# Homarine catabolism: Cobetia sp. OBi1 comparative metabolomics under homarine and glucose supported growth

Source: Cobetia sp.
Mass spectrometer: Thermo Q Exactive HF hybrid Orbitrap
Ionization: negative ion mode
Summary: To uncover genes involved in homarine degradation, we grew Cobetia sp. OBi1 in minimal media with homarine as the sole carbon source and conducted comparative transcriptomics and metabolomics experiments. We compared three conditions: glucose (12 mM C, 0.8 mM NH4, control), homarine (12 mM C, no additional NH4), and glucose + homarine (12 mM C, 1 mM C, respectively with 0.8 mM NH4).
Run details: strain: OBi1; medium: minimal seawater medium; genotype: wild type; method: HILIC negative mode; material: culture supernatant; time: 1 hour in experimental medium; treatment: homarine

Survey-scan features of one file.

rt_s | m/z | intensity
149 | 209.999 | 2.5e5
149 | 232.925 | 1.7e5
149 | 412.059 | 1.2e5
149 | 153.981 | 1.1e5
149 | 203.869 | 9.2e4
149 | 200.997 | 6.7e4
150 | 123.901 | 2.9e5
150 | 74.993 | 7.2e4
151 | 272.884 | 1.3e5
151 | 239.094 | 6.7e4
151 | 229.018 | 2.7e5
151 | 157.991 | 1.5e5
151 | 195.906 | 7.7e4
152 | 339.905 | 3.3e5
152 | 205.017 | 1.3e5
152 | 105.935 | 1.1e5
152 | 80.011 | 9.8e4
152 | 205.867 | 8.7e4
152 | 227.196 | 8.7e4
153 | 125.899 | 1.3e5
153 | 489.035 | 1.2e5
153 | 141.961 | 1.2e5
153 | 310.903 | 1.0e5
153 | 336.899 | 6.1e4
154 | 308.902 | 1.3e5
154 | 167.057 | 9.9e4
154 | 299.092 | 8.4e4
155 | 144.045 | 1.9e5
155 | 96.008 | 6.3e4
156 | 213.023 | 2.5e5
157 | 71.013 | 9.0e4
158 | 163.062 | 9.2e4
158 | 189.077 | 6.7e4
159 | 173.957 | 1.6e5
159 | 229.037 | 1.0e5
159 | 275.048 | 6.7e4
160 | 212.132 | 1.0e5
160 | 124.051 | 7.4e4
161 | 74.024 | 9.5e4
161 | 99.019 | 7.8e4
161 | 111.019 | 6.8e4
161 | 93.045 | 4.9e4
162 | 265.158 | 8.8e4
162 | 114.019 | 8.7e4
162 | 172.007 | 6.1e4
162 | 260.916 | 5.4e4
163 | 65.013 | 2.3e5
163 | 243.993 | 1.1e5
163 | 100.039 | 1.1e5
163 | 87.019 | 7.8e4
164 | 97.040 | 1.0e5
164 | 115.003 | 8.4e4
165 | 119.975 | 3.1e5
166 | 159.066 | 1.2e5
166 | 194.940 | 1.1e5
166 | 208.934 | 9.3e4
166 | 126.904 | 6.9e4
168 | 82.029 | 2.0e5
168 | 356.977 | 8.1e4
168 | 139.937 | 8.1e4
168 | 413.054 | 5.4e4
169 | 95.024 | 1.6e5
169 | 239.096 | 1.1e5
169 | 99.019 | 7.0e4
169 | 142.014 | 6.5e4
169 | 170.027 | 5.7e4
169 | 123.027 | 5.6e4
169 | 125.899 | 5.5e4
170 | 121.051 | 2.7e5
170 | 120.056 | 2.6e5
170 | 105.045 | 2.1e5
170 | 136.051 | 1.9e5
170 | 133.051 | 1.8e5
170 | 171.067 | 1.7e5
170 | 131.035 | 1.7e5
170 | 148.051 | 1.5e5
170 | 118.040 | 1.4e5
170 | 221.082 | 8.3e4
171 | 91.029 | 2.9e5
171 | 145.051 | 2.4e5
171 | 65.013 | 1.8e5
171 | 88.003 | 1.7e5
171 | 68.013 | 1.4e5
171 | 110.035 | 9.6e4
171 | 173.082 | 6.6e4
171 | 165.078 | 5.9e4
172 | 61.003 | 2.0e5
172 | 79.956 | 1.1e5
172 | 185.082 | 8.5e4
173 | 164.986 | 1.5e5
173 | 227.191 | 1.1e5
173 | 489.035 | 9.8e4
173 | 343.982 | 6.6e4
173 | 89.023 | 1.2e5
173 | 221.155 | 1.0e5
173 | 61.027 | 8.2e4
173 | 124.006 | 5.6e4
175 | 342.978 | 4.1e5
175 | 162.970 | 9.8e4
176 | 181.991 | 1.3e5
176 | 128.054 | 1.0e5
176 | 258.922 | 7.2e4
176 | 448.180 | 6.9e4
177 | 160.991 | 2.0e5
177 | 71.013 | 8.0e4
177 | 96.008 | 5.1e4
178 | 110.035 | 8.3e4
178 | 201.998 | 7.8e4
179 | 168.050 | 7.9e4
180 | 117.928 | 9.9e4
180 | 138.986 | 7.7e4
180 | 292.193 | 6.8e4
181 | 156.996 | 9.1e4
182 | 177.981 | 1.8e5
182 | 214.018 | 6.1e4
182 | 63.961 | 5.6e4
182 | 187.061 | 4.7e4
183 | 199.061 | 1.0e5
183 | 61.027 | 8.1e4
183 | 336.899 | 6.7e4
183 | 93.017 | 5.6e4
184 | 113.035 | 2.3e5
184 | 111.055 | 8.2e4
184 | 340.204 | 7.1e4
186 | 239.096 | 5.6e4
188 | 155.071 | 1.7e5
188 | 127.039 | 1.7e5
188 | 310.902 | 9.1e4
188 | 154.063 | 8.7e4
188 | 169.098 | 8.6e4
188 | 337.331 | 8.5e4
189 | 61.001 | 3.1e5
189 | 265.158 | 8.4e4
189 | 269.249 | 6.6e4
190 | 225.982 | 3.2e5
190 | 123.027 | 8.0e4
190 | 147.066 | 5.4e4
192 | 168.050 | 8.6e4
192 | 136.040 | 8.1e4
192 | 124.008 | 6.8e4
192 | 158.016 | 6.6e4
193 | 155.988 | 1.8e5
193 | 81.045 | 1.6e5
193 | 466.097 | 1.3e5
193 | 88.039 | 1.1e5
193 | 226.990 | 9.7e4
193 | 111.019 | 8.8e4
193 | 253.087 | 8.6e4
193 | 248.582 | 6.5e4
194 | 230.013 | 1.2e5
195 | 108.045 | 2.1e5
195 | 194.076 | 1.4e5
195 | 356.977 | 8.7e4
195 | 132.056 | 2.5e5
195 | 111.055 | 1.5e5
195 | 65.997 | 1.5e5
195 | 118.040 | 1.4e5
195 | 123.055 | 1.4e5
195 | 227.187 | 1.3e5
195 | 138.067 | 1.2e5
195 | 61.036 | 1.0e5
195 | 159.066 | 8.3e4
195 | 63.961 | 5.3e4
196 | 201.023 | 4.3e5
196 | 82.029 | 3.5e5
196 | 92.024 | 3.1e5
196 | 141.000 | 3.0e5
196 | 68.013 | 3.0e5
196 | 145.051 | 2.3e5
196 | 114.935 | 2.3e5
196 | 136.051 | 2.0e5
196 | 105.045 | 1.8e5
196 | 110.035 | 1.7e5
196 | 134.035 | 1.6e5
196 | 163.062 | 1.6e5
196 | 99.019 | 1.6e5
196 | 124.051 | 1.5e5
196 | 95.024 | 1.4e5
196 | 121.051 | 1.4e5
196 | 74.024 | 1.4e5
196 | 133.051 | 1.3e5
196 | 87.019 | 1.1e5
196 | 125.035 | 1.0e5
196 | 82.960 | 6.1e4
196 | 172.097 | 5.6e4
197 | 93.034 | 3.1e5
197 | 401.963 | 1.1e5
197 | 157.086 | 1.1e5
197 | 292.193 | 1.0e5
198 | 61.001 | 3.3e5
198 | 283.630 | 8.7e4
198 | 249.970 | 8.0e4
199 | 115.039 | 3.3e5
199 | 79.956 | 6.8e4
201 | 110.975 | 1.7e5
201 | 103.039 | 1.1e5
202 | 355.975 | 3.9e5
202 | 227.182 | 1.1e5
202 | 170.996 | 7.2e4
202 | 61.027 | 6.4e4
